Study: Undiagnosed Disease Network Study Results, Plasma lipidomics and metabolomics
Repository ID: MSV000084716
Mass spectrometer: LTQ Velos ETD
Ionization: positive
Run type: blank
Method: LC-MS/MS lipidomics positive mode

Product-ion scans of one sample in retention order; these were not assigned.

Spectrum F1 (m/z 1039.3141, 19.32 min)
1021.8766 (100%)
1008.1575 (62%)
1004.1803 (81%)
995.0074 (45%)
981.4998 (42%)
980.4802 (56%)
953.9299 (51%)
782.2185 (44%)
410.9614 (57%)
338.0660 (50%)

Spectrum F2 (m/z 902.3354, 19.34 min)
884.7744 (13%)
883.6199 (8%)
816.9504 (9%)
741.2790 (57%)
740.6228 (30%)
739.8991 (9%)
503.0062 (100%)
429.0093 (41%)
355.0408 (9%)
280.9687 (44%)

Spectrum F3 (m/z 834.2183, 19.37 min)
429.0883 (8%)
359.0284 (18%)
355.0698 (100%)
341.0176 (25%)
299.0615 (24%)
285.0096 (27%)
281.0511 (39%)
266.9989 (15%)
225.0428 (14%)
223.0637 (30%)

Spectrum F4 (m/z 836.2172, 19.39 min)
357.0672 (68%)
356.0698 (53%)
355.0696 (100%)
341.0170 (29%)
299.0611 (40%)
285.0093 (40%)
282.0514 (23%)
281.0505 (50%)
225.0446 (23%)
223.0634 (44%)

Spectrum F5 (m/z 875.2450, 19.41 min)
857.4844 (54%)
856.5684 (54%)
839.5703 (51%)
828.6373 (24%)
814.8600 (46%)
812.8395 (25%)
790.1998 (100%)
743.4329 (30%)
687.0280 (21%)
577.4014 (21%)

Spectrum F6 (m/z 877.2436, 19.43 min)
860.5530 (37%)
859.5609 (100%)
841.5352 (14%)
833.3657 (14%)
819.3770 (23%)
792.5421 (25%)
772.3018 (14%)
762.6323 (14%)
747.2989 (16%)
488.9813 (23%)

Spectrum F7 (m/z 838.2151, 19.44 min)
359.0645 (24%)
358.0677 (31%)
357.0670 (100%)
356.0703 (50%)
355.0699 (56%)
287.0062 (29%)
283.0478 (34%)
282.0515 (23%)
281.0514 (34%)
223.0630 (25%)

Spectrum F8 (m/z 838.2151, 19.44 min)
448.2285 (45%)
447.1122 (67%)
432.0800 (38%)
431.0623 (71%)
375.1486 (40%)
374.0950 (37%)
373.1568 (100%)
372.0959 (51%)
371.0220 (56%)
357.1292 (78%)

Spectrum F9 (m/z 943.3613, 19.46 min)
926.6083 (31%)
925.6174 (81%)
924.9108 (61%)
899.0983 (19%)
897.6351 (27%)
885.8128 (21%)
883.8506 (36%)
882.9755 (43%)
881.8843 (43%)
858.2232 (100%)

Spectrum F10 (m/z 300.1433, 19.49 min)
283.2901 (88%)
282.0942 (100%)
273.8459 (17%)
272.1241 (66%)
256.2562 (18%)
244.9414 (23%)
237.1859 (25%)
212.1732 (36%)
195.2209 (18%)
87.0261 (20%)

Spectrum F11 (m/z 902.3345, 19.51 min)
885.5700 (40%)
884.5430 (100%)
883.6451 (42%)
842.7891 (39%)
841.8983 (51%)
839.6141 (41%)
817.0812 (42%)
766.1223 (31%)
741.2318 (38%)
502.9988 (37%)

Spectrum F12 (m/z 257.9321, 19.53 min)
241.1412 (100%)
240.1725 (65%)
239.2069 (52%)
223.2436 (11%)
216.0490 (11%)
213.0775 (15%)
182.9852 (11%)
128.0419 (13%)
125.0399 (12%)
81.0172 (12%)

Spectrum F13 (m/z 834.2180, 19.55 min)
359.0284 (17%)
355.0695 (100%)
341.0170 (24%)
299.0612 (28%)
285.0094 (29%)
281.0508 (42%)
266.9987 (18%)
225.0430 (14%)
223.0637 (29%)
149.0450 (8%)

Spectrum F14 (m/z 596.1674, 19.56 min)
415.0366 (11%)
400.9841 (20%)
355.0697 (100%)
299.0613 (15%)
285.0096 (29%)
281.0510 (24%)
266.9988 (17%)
239.0949 (10%)
221.0843 (37%)
149.0448 (17%)

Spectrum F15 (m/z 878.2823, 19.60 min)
815.0747 (78%)
813.7943 (10%)
576.9781 (19%)
503.0072 (27%)
445.0116 (17%)
428.9990 (27%)
371.0464 (9%)
354.9514 (100%)
340.9361 (6%)
280.9603 (11%)

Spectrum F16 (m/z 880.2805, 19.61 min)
816.9981 (100%)
815.6965 (19%)
578.4606 (13%)
505.0862 (18%)
504.0546 (13%)
445.1364 (12%)
431.1150 (15%)
356.9951 (48%)
356.0152 (38%)
355.0237 (68%)

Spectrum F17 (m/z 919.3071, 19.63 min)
901.7082 (100%)
900.9479 (34%)
883.4579 (38%)
861.3766 (27%)
860.5834 (26%)
859.2286 (70%)
834.1417 (90%)
833.2796 (32%)
783.0728 (27%)
733.5979 (29%)

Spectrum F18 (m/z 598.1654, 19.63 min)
402.9821 (21%)
357.0670 (100%)
356.0703 (33%)
355.0695 (59%)
287.0066 (20%)
285.0096 (26%)
281.0507 (23%)
223.0804 (19%)
221.0840 (41%)
149.0447 (24%)

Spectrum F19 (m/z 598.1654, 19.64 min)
581.3829 (5%)
580.3317 (5%)
579.0315 (10%)
513.1543 (6%)
357.0794 (100%)
356.0668 (35%)
355.0656 (58%)
283.0718 (5%)
281.1377 (3%)
221.1377 (5%)

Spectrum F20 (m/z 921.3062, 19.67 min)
904.5300 (36%)
903.7511 (100%)
902.8691 (43%)
898.9923 (35%)
889.6319 (18%)
863.4557 (18%)
836.7802 (50%)
835.8757 (39%)
832.9329 (19%)
584.6702 (18%)

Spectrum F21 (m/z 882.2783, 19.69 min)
863.5319 (13%)
819.0010 (100%)
580.1095 (13%)
579.0850 (13%)
505.0390 (13%)
359.0623 (27%)
358.0414 (27%)
357.0538 (44%)
355.9344 (20%)
354.9594 (30%)

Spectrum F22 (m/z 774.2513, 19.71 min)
429.0874 (9%)
359.0280 (21%)
355.0692 (100%)
341.0171 (34%)
299.0612 (18%)
285.0092 (24%)
281.0507 (29%)
266.9984 (17%)
225.0425 (9%)
223.0635 (15%)

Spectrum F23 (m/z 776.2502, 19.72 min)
359.0276 (19%)
357.0672 (78%)
356.0701 (50%)
355.0693 (100%)
343.0153 (24%)
341.0168 (30%)
299.0602 (20%)
285.0095 (31%)
281.0508 (36%)
223.0633 (23%)

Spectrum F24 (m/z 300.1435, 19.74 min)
283.1792 (93%)
282.0924 (100%)
258.2136 (13%)
254.3000 (10%)
241.2234 (8%)
202.0674 (14%)
158.9760 (9%)
152.9967 (14%)
152.1954 (10%)
109.0986 (14%)

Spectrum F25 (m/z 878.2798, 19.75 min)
741.8632 (82%)
674.8264 (85%)
615.0868 (94%)
546.4806 (89%)
478.5845 (82%)
295.0936 (92%)
272.1062 (82%)
207.1979 (100%)
202.1856 (94%)
197.2512 (87%)

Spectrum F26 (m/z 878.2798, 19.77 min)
861.5337 (13%)
860.5718 (12%)
814.9978 (61%)
576.9920 (21%)
503.0479 (28%)
445.1138 (17%)
428.9706 (17%)
371.0157 (12%)
354.9770 (100%)
281.0797 (9%)

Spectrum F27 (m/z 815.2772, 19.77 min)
797.5742 (65%)
796.5801 (100%)
629.3919 (14%)
381.0099 (14%)
320.0502 (16%)
316.0287 (16%)
243.0158 (15%)
195.0643 (14%)
109.9004 (17%)
97.9909 (15%)

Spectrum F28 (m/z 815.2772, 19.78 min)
798.5593 (7%)
797.7084 (94%)
796.5915 (100%)
757.3164 (22%)
755.5500 (32%)
754.7044 (13%)
752.8650 (9%)
741.7599 (11%)
729.8805 (18%)
727.7332 (10%)

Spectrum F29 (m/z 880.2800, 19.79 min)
862.7014 (25%)
817.1191 (100%)
579.2304 (19%)
578.3286 (17%)
503.0877 (17%)
429.0778 (29%)
371.2768 (20%)
357.1362 (38%)
356.0913 (25%)
355.0864 (61%)

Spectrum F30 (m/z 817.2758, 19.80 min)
800.7039 (82%)
799.6271 (100%)
798.6237 (68%)
757.5433 (58%)
756.7249 (53%)
753.9824 (21%)
739.5102 (23%)
732.1993 (46%)
687.4418 (35%)
681.6591 (21%)

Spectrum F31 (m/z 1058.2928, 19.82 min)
1023.7727 (35%)
654.0880 (18%)
564.1734 (22%)
503.0302 (39%)
430.0054 (42%)
429.0424 (57%)
356.0917 (48%)
355.0820 (100%)
341.0155 (22%)
280.9865 (38%)

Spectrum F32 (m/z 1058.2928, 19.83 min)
1023.1879 (19%)
1021.1162 (14%)
562.9794 (18%)
503.0430 (59%)
445.1179 (13%)
429.0157 (53%)
370.9864 (13%)
355.0470 (100%)
340.9881 (26%)
281.0481 (32%)

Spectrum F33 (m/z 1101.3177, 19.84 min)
1083.3353 (100%)
1079.8671 (50%)
1065.2704 (42%)
1060.2968 (26%)
1040.5630 (27%)
1016.1225 (43%)
985.0600 (36%)
823.6002 (25%)
767.1489 (34%)
625.3610 (40%)

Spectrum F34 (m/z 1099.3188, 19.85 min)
1082.6084 (69%)
1069.2986 (68%)
1063.7832 (100%)
1025.6387 (60%)
1017.4530 (72%)
1005.2672 (60%)
986.0992 (59%)
956.7619 (58%)
749.5350 (66%)
401.3778 (58%)

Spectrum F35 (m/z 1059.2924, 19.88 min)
1026.1686 (78%)
1024.5443 (50%)
1023.8062 (53%)
505.2089 (52%)
431.1224 (77%)
430.1790 (51%)
429.1075 (75%)
355.1201 (100%)
341.0565 (54%)
281.0604 (60%)

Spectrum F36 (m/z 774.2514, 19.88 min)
359.0289 (23%)
355.0694 (100%)
341.0168 (38%)
299.0616 (23%)
285.0091 (32%)
281.0508 (30%)
266.9991 (20%)
225.0428 (8%)
223.0632 (15%)
149.0445 (8%)

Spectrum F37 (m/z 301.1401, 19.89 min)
283.0811 (35%)
273.1956 (10%)
255.2313 (12%)
244.9583 (14%)
243.0529 (15%)
240.2212 (100%)
197.1021 (8%)
173.0396 (10%)
161.9665 (12%)
148.8625 (8%)

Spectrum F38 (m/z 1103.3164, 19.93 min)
1084.7668 (90%)
1047.6154 (59%)
1043.8778 (80%)
1041.6381 (56%)
1040.2211 (100%)
1018.4708 (95%)
987.1751 (47%)
918.4692 (60%)
810.4603 (58%)
769.5352 (49%)

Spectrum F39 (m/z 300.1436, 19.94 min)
283.1951 (100%)
265.1449 (15%)
258.0850 (19%)
241.1178 (12%)
238.8396 (12%)
236.2137 (15%)
194.1078 (25%)
180.9612 (8%)
167.0527 (12%)
113.1055 (9%)

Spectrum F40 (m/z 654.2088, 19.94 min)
355.0693 (100%)
299.0611 (28%)
297.0819 (10%)
285.0094 (6%)
281.0508 (46%)
225.0427 (7%)
223.0635 (48%)
221.0843 (5%)
207.0318 (5%)
149.0446 (5%)

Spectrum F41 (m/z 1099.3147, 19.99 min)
1091.7267 (59%)
1082.7200 (49%)
1081.9709 (86%)
1073.0968 (33%)
1066.6332 (59%)
1056.2194 (33%)
1053.4363 (32%)
1015.1417 (100%)
1012.5028 (72%)
912.7983 (39%)

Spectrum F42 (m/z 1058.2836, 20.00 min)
1023.0811 (52%)
801.0454 (38%)
785.0648 (30%)
726.9952 (31%)
711.0803 (32%)
653.1582 (21%)
562.9989 (100%)
489.0208 (37%)
429.0422 (28%)
355.0298 (60%)

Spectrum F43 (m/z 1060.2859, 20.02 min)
1025.1926 (100%)
1024.4579 (33%)
803.1509 (55%)
787.0169 (38%)
713.1450 (37%)
565.0913 (84%)
564.0212 (40%)
563.0009 (55%)
371.1206 (35%)
354.9909 (62%)

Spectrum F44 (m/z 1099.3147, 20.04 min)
1082.8625 (33%)
1081.9053 (100%)
1080.8335 (60%)
1063.4917 (46%)
1040.8508 (35%)
1039.7981 (48%)
1014.1699 (47%)
967.5045 (55%)
750.9667 (33%)
625.1107 (40%)

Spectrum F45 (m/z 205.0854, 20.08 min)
188.0506 (5%)
187.0598 (14%)
163.0524 (9%)
148.9618 (100%)
145.1410 (5%)
135.0215 (3%)
109.0714 (4%)
105.0782 (11%)
103.9884 (13%)

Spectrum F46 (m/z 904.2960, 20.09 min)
887.5661 (53%)
886.7018 (24%)
885.6434 (27%)
868.9174 (100%)
843.9319 (17%)
798.9580 (24%)
577.0754 (24%)
502.9908 (25%)
428.9468 (17%)
354.9838 (80%)

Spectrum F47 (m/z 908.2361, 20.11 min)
429.0872 (12%)
359.0290 (27%)
355.0694 (100%)
341.0168 (42%)
299.0616 (26%)
285.0094 (28%)
281.0509 (36%)
266.9986 (19%)
223.0630 (14%)
149.0450 (12%)

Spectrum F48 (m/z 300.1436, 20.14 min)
283.0955 (100%)
282.2045 (81%)
254.1597 (20%)
240.2200 (16%)
226.0080 (22%)
217.1819 (28%)
200.1129 (18%)
143.9221 (30%)
114.0026 (31%)
95.0336 (52%)

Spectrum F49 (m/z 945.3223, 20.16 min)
945.3345 (100%)
927.7227 (12%)
926.7198 (40%)
909.6401 (9%)
908.7610 (13%)
886.7751 (9%)
885.6802 (16%)
884.1298 (10%)
883.1146 (10%)
859.7705 (14%)

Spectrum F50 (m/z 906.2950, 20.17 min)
889.6503 (12%)
888.5604 (36%)
887.5922 (11%)
871.1010 (100%)
870.4542 (34%)
821.0712 (19%)
505.0311 (15%)
428.9472 (16%)
356.9611 (23%)
354.9531 (39%)

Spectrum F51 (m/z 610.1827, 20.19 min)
415.0365 (11%)
400.9841 (16%)
355.0695 (100%)
299.0614 (13%)
285.0095 (19%)
281.0510 (21%)
266.9987 (12%)
239.0949 (9%)
221.0842 (32%)
149.0447 (14%)

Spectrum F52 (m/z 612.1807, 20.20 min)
402.9819 (18%)
357.0671 (100%)
356.0699 (44%)
355.0695 (65%)
285.0093 (17%)
283.0479 (14%)
281.0508 (19%)
223.0804 (14%)
221.0841 (38%)
149.0446 (23%)

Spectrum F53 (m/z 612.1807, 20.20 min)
594.9234 (4%)
579.0253 (7%)
373.1138 (6%)
371.0135 (4%)
357.0003 (100%)
356.0256 (51%)
355.0201 (69%)
282.9899 (4%)
280.9720 (5%)
221.0243 (5%)

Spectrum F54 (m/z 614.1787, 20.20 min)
359.0652 (59%)
358.0677 (50%)
357.0674 (100%)
356.0704 (26%)
355.0698 (22%)
287.0067 (21%)
283.0482 (21%)
223.0806 (26%)
221.0842 (24%)
149.0447 (19%)

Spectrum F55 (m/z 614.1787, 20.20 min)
597.0897 (5%)
581.1626 (10%)
373.1573 (5%)
359.0624 (62%)
358.0751 (53%)
357.0762 (100%)
356.0982 (31%)
355.0648 (21%)
283.0404 (6%)
223.0838 (4%)

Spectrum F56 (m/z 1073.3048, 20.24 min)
1039.0795 (100%)
1037.9525 (20%)
505.1209 (24%)
503.0875 (20%)
431.1066 (27%)
430.1289 (20%)
429.1391 (25%)
356.0436 (26%)
355.1225 (43%)
281.0719 (22%)

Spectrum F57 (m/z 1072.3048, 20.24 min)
1037.0833 (100%)
1036.1141 (20%)
503.0754 (53%)
445.0814 (22%)
429.0038 (59%)
371.0811 (18%)
354.9983 (88%)
341.0777 (24%)
281.1021 (25%)
267.0339 (16%)

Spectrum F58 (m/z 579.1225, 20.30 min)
560.3934 (26%)
491.1296 (48%)
416.9920 (47%)
357.1227 (86%)
356.1617 (49%)
355.1092 (82%)
301.0764 (46%)
283.1123 (38%)
267.0480 (35%)
221.0522 (100%)

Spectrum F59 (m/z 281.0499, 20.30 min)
265.1631 (21%)
263.2439 (100%)
245.1591 (59%)
235.1891 (20%)
220.9903 (47%)
207.0683 (82%)
206.2141 (41%)
179.0659 (21%)
168.9084 (15%)
137.0320 (31%)

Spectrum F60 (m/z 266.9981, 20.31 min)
253.9981 (29%)
249.0989 (100%)
240.9478 (30%)
235.1030 (30%)
225.1505 (33%)
211.2294 (46%)
176.1672 (38%)
169.1448 (52%)
113.0565 (41%)
95.1140 (63%)
